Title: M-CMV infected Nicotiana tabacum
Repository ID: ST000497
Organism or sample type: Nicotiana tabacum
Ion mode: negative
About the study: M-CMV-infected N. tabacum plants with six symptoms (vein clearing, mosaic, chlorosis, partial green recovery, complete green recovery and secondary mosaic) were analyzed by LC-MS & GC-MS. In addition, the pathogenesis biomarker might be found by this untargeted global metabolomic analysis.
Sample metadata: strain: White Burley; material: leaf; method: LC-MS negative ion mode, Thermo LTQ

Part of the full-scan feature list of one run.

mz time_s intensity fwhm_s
593.5 136 7.1e2 5
350.2 137 1.4e3 3
431.2 137 1.2e3 3
430.3 137 8.2e2 3
406.1 137 8.0e2 4
390.1 137 3.0e3 2
407.3 137 1.9e3 2
315.1 137 1.1e3 3
270.2 137 1.1e3 3
414.2 137 1.0e3 2
277.2 137 9.5e2 3
244.4 137 8.3e2 4
367.3 138 3.7e3 3
429.2 138 1.2e3 3
330.2 138 9.4e2 2
218.1 138 9.3e2 5
268.0 138 2.5e3 2
321.3 138 2.2e3 3
336.4 138 1.9e3 2
415.2 138 1.2e3 2
421.2 138 1.1e3 3
385.2 138 7.1e2 4
399.1 139 1.5e3 4
317.6 139 7.9e2 16
455.1 139 9.5e2 4
535.3 139 7.4e2 3
393.1 140 1.4e3 2
592.4 140 8.0e2 5
513.2 140 4.1e3 11
98.2 140 3.0e3 3
539.3 140 1.6e3 3
544.7 140 7.7e2 2
361.1 140 7.6e2 3
307.0 141 3.9e3 1
279.1 141 3.8e3 3
417.3 141 2.1e3 2
784.3 141 2.0e3 1
375.1 141 9.3e2 3
363.2 141 9.2e2 3
530.3 141 8.1e2 5
